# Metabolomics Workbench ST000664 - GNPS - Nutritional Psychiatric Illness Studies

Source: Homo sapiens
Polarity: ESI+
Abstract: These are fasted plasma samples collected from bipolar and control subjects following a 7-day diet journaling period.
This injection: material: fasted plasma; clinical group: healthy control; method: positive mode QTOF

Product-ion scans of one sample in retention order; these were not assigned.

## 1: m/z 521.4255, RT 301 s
over 20%: [521.4309	59.0628]
5 to 20%: [504.3226	417.1507	195.0362]
up to 5%: [436.7811	417.1691	401.2018	361.1001	335.1806	305.0542	265.1052	215.1365	116.9707]

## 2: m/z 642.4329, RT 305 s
over 20%: [642.4399	625.4106]
5 to 20%: [625.3243	607.5616	601.4427	505.3606	385.2964	195.0390	105.0698]
up to 5%: [607.6093	607.5871	601.4653	569.2721	568.2595	513.2288	512.1884	453.3593	448.4098	415.4009	415.3831	341.3108	129.0536]

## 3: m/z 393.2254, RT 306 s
over 20%: [393.2219	376.2567	149.0222]
5 to 20%: [332.9642	227.8881	199.0506	195.0369	167.0413	151.0305	71.0863]
up to 5%: [209.1310	59.0619]

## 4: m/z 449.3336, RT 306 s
over 20%: [449.3293	431.3982	195.0338	59.0625]
5 to 20%: [432.2835	387.0918	300.9510	238.9487	116.9691]
up to 5%: [139.0051]

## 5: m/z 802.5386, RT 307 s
over 20%: [802.5317	784.5866	184.0734]
up to 5%: [800.0153]

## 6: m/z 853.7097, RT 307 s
over 20%: [853.7073	836.6766	541.3959]
5 to 20%: [233.1772	175.1327]
up to 5%: [407.3040	349.2525	291.2192	117.0902]

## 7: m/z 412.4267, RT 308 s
over 20%: [412.4293	352.0448	292.9992	250.9882	232.9819	218.1238	218.0178	217.0157	100.1164	59.0629]
5 to 20%: [354.3759	311.0065	293.0179	292.0357	292.0187	253.1146	218.0338	148.8883	100.1280]
up to 5%: [280.2689	191.1038	83.0862]

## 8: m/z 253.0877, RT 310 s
over 20%: [195.0368	116.9682	59.0631]
5 to 20%: [134.9779]
up to 5%: [152.9874	114.9517	88.9375]

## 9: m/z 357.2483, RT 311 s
over 20%: [357.2496	348.2469	340.3559	162.9439]
5 to 20%: [256.9624	240.0277	236.2473	222.0340	166.0669	136.9298]
up to 5%: [272.1284	264.2747	236.9752	236.2284	180.9604	118.9206	105.0300	95.0923	86.0975	59.0662]

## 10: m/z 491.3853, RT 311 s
over 20%: [491.3881	59.0628]
5 to 20%: [317.1022	267.0686	195.0369]
up to 5%: [100.1219	100.1113	59.0725]

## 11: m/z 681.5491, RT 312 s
over 20%: [681.5515	664.4805	622.4752	498.4899]
5 to 20%: [664.4503	639.2991	621.3021	608.4014	565.2575	496.2639	433.1437	59.0634]
up to 5%: [639.3370	622.3215	621.3421	608.3436	583.2564	509.1849	496.2873	468.4696	371.0457	195.0380]

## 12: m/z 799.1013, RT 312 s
over 20%: [605.0737	411.0474	217.0183]
5 to 20%: [799.0972	781.5405	781.0728	780.5496	587.0533	184.0719]
up to 5%: [781.6141	698.5295	697.5498	697.5104	605.1113	587.0787	393.0321]

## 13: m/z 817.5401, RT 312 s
over 20%: [817.5504	744.4531	688.3953	632.3306	576.2692	219.1747]
5 to 20%: [757.5377	755.4761	713.4875	697.5412	697.5055	638.4593	526.2842	503.2908	470.2272	195.0353	184.0732	163.1099]
up to 5%: [800.5353	759.5784	757.5785	475.2683]

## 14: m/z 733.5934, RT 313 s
over 20%: [733.5890	675.5416	184.0735]

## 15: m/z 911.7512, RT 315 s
over 20%: [911.7560	894.7288	599.4352]
5 to 20%: [291.2161	233.1739	175.1330]
up to 5%: [853.5489	407.3057	349.2602	117.0922]

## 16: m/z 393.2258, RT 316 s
over 20%: [376.2563	150.0270	149.0227]
5 to 20%: [332.9900	332.9591	232.9842	195.0320	169.0383	167.0288	151.0311	128.9557	114.0610	71.0872	59.0624]
up to 5%: [363.2668	363.2446	217.0210	209.1208	201.0328	195.0496	151.0478	113.1389]

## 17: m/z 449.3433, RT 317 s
over 20%: [449.3425	59.0631]
5 to 20%: [431.3847	419.2429	391.0811	387.0905	344.9939	255.0028	254.0922	253.0813	197.0491	196.0415	195.0372	166.0938	165.0857]
up to 5%: [431.0128	373.0655	330.9201	255.1087	255.0833	116.9659	100.1121]

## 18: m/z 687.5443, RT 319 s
over 20%: [687.5385	184.0733]
up to 5%: [432.1116	195.0357]

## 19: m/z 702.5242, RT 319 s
over 20%: [185.0763	184.0738]
5 to 20%: [684.5527]
up to 5%: [700.3131	124.9995]

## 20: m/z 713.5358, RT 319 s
over 20%: [703.5674	702.5736	702.5479	701.5502	666.4794	665.4736	541.4745	184.0717]
5 to 20%: [696.5050	665.5016	665.4409	664.4722	664.4499	542.4810	540.4698	530.4180	519.3254	518.4956	503.3030	185.0824]
up to 5%: [519.4194	124.9964]

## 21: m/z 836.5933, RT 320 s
over 20%: [778.5378]
5 to 20%: [836.5911	184.0729]

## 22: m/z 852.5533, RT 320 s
over 20%: [852.5532]
5 to 20%: [575.5029	184.0733]
up to 5%: [835.5331	834.6009]

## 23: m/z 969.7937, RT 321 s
over 20%: [969.7917	952.7696	657.4763]
5 to 20%: [233.1758	175.1323]
up to 5%: [407.3062	349.2575	291.2181	117.0912]

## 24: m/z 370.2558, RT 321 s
over 20%: [370.2578	361.2514	262.2522	162.9471]
5 to 20%: [353.3453	222.0179	184.0795	136.9316]
up to 5%: [361.2863	353.2177	335.2614	264.2574	239.1406	195.0338	180.9561	118.9327	118.9216	86.0985	67.0534	55.0560]

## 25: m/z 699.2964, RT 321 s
over 20%: [697.5140	675.5466	640.4684	579.5201	184.0696]
5 to 20%: [699.2906	516.4712	195.0515	195.0387	174.1259]
up to 5%: [370.3566]

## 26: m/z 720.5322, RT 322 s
over 20%: [720.5351]
5 to 20%: [690.9924	500.4798	184.0733]
up to 5%: [718.2147	691.0343	680.4644	680.4429	680.4119	662.4969	650.4384	636.4057	621.2958	518.5110	518.4855	518.4592	461.7950	444.2157	280.2773	280.2634	185.0756	100.1121]

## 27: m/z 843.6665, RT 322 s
over 20%: [843.6772	826.6358	785.5939	783.5477	739.5023	723.5463	559.3875	503.2933	184.0733]
5 to 20%: [825.5790	783.5172	649.4781	447.2675	444.2218	277.2171	262.2509]
up to 5%: [825.5511	783.6119	757.5489	757.5127	720.5323	501.4927]

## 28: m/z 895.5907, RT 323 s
over 20%: [895.5865	701.5601	184.0727]

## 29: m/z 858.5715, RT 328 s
over 20%: [858.5744]
5 to 20%: [800.5302]
up to 5%: [805.5316	800.5814	799.5304	798.5221	798.4473	787.7260	776.5226	741.4672	741.4355	726.5513	701.5522	624.4955	617.4652	520.3384	238.0909	237.0899	237.0768	195.0384	184.0740	59.0616]

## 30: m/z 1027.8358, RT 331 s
over 20%: [1027.8329	1010.8107	715.5214]
5 to 20%: [175.1334]
up to 5%: [711.5532	523.3781	465.3503	407.3027	349.2629	291.2164	233.1739	117.0904]

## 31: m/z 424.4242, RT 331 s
over 20%: [424.4263	364.7597	364.2572	355.2493	59.0627]
5 to 20%: [418.2133	394.2724	373.2653	250.2515	240.0304	239.1456	222.0236	195.0339	162.9429]
up to 5%: [407.3405	407.3191	364.7897	355.7494	279.1613	252.1532	133.0849	104.1090]

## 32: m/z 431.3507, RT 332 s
over 20%: [237.0837	195.0358	167.0708]
5 to 20%: [413.3424	403.3577	207.1007	203.1074	167.0961	166.0944	165.0918	165.0539	151.0764	116.9684]
up to 5%: [395.3156	249.1527	235.1350	221.1210	193.1200	193.0896	189.0908	177.0934	164.1187]

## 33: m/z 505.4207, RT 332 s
over 20%: [59.0625]
5 to 20%: [470.3777	445.3708	195.0407]
up to 5%: [233.0042]

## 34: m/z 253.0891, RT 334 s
over 20%: [195.0369	116.9684	59.0630]
5 to 20%: [253.0911	134.9780]
up to 5%: [152.9884	114.9516	88.9375]

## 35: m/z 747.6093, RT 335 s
over 20%: [747.6042	689.5541	184.0731]

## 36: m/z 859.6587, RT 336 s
over 20%: [859.6580]
5 to 20%: [777.5019	413.2639	184.0728]
up to 5%: [829.5296	801.5838	801.5375	800.5509	799.5535	799.5130	777.5304	762.5153	718.4547	711.5335	631.8450	594.4553	412.0511	217.0173	185.0757	100.1095	59.0629]

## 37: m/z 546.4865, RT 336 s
over 20%: [546.4893	100.1133]
5 to 20%: [529.3564	447.3443	83.0870]
up to 5%: [197.0764	195.0331	55.0565]

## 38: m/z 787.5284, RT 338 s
over 20%: [646.5187	184.0727]
5 to 20%: [729.5801	729.5466	668.4264	602.5290	601.5635]
up to 5%: [770.5535	754.5486	604.4990	601.4908	593.4701	384.2952	311.3189	185.0774	162.9431]

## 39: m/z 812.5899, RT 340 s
over 20%: [812.5839	754.5363]
5 to 20%: [184.0730]
up to 5%: [627.5330]

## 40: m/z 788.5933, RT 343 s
over 20%: [730.5371	184.0728]

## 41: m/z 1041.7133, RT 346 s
over 20%: [1024.6741	1006.6718	520.5075]
5 to 20%: [1041.7037	1024.5383	847.6160	844.6260	844.6025	538.5193	502.4983	264.2687]
up to 5%: [1024.4896	1007.4843	862.6587	862.6305	862.6066	830.5410	682.5774	682.5402	252.2603	240.9993	219.1742]

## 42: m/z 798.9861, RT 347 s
over 20%: [605.0681	411.0470	217.0298	217.0148	184.0726]
5 to 20%: [780.5762	780.5447	740.5715	740.4717	615.4886	614.5104	605.0957]
up to 5%: [587.0422]

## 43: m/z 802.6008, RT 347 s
over 20%: [785.5298	220.1783	219.1752]
5 to 20%: [729.4646]
up to 5%: [743.4648	619.4691	203.1438]

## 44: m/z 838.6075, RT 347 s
over 20%: [838.6060	780.5544]
5 to 20%: [184.0734]

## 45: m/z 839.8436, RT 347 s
over 20%: [781.5605]
5 to 20%: [780.5662	579.5341	184.0730]
up to 5%: [831.5744	830.5715]

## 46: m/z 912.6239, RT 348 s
over 20%: [912.6191	854.5715]
5 to 20%: [652.5291	184.0731]
up to 5%: [718.5972	718.5281]

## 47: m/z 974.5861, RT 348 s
over 20%: [974.5825	780.5551]
5 to 20%: [184.0727]

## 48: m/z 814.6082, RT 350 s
over 20%: [756.5536]
5 to 20%: [780.5540	184.0735]
up to 5%: [781.5577	755.4595	631.4684]

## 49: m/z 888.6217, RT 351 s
over 20%: [830.5696]
5 to 20%: [888.6226	184.0731]

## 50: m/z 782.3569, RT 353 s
over 20%: [185.0765	184.0738]
5 to 20%: [780.0513	186.0781]
up to 5%: [124.9999]

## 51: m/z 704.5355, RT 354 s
over 20%: [185.0763	184.0737]
5 to 20%: [702.3201	686.5669	184.9633	125.0003]
up to 5%: [184.8500	86.0979]

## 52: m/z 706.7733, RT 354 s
over 20%: [186.0780	185.0769	184.0738]
5 to 20%: [688.5765	187.0813]
up to 5%: [124.9996]

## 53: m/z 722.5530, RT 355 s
over 20%: [722.5476]
5 to 20%: [693.0135	682.4463	520.5094	502.4990]
up to 5%: [720.7643	720.2302	703.5819	693.5110	656.4252	652.4624	652.4336	581.4913	581.4681	503.4975	489.2899	462.7992	433.2726	346.0064	280.2787	280.2615	184.0714]

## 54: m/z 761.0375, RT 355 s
over 20%: [761.0373	703.5698	184.0739]
up to 5%: [682.4429	524.3189	478.3352]

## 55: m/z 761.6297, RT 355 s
over 20%: [703.5744	184.0734]

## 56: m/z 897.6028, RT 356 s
over 20%: [703.5748	184.0737]
5 to 20%: [897.6025]

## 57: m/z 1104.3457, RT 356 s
over 20%: [1104.3402	802.5274	780.5614	725.5588	703.5818	666.4814	184.0722]
5 to 20%: [743.4581	726.5620	704.5686]
up to 5%: [802.6130	727.5797	726.5300]

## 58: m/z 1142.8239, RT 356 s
over 20%: [1142.8157	802.5585	802.5294	780.5544	725.5702	725.5447	703.5857]
5 to 20%: [779.5445	704.5916	666.4821	184.0736]
up to 5%: [794.5527	781.5714	780.5249	743.4658	727.5720	726.5427	725.4988	666.5009	619.4598]

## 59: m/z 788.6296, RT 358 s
over 20%: [788.6248	647.5029	184.0737]
5 to 20%: [603.5350]
up to 5%: [786.0978	780.5526	770.6126	730.5377	729.4910	605.5052	599.5021]

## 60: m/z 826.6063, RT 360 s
over 20%: [768.5526]
5 to 20%: [184.0727]
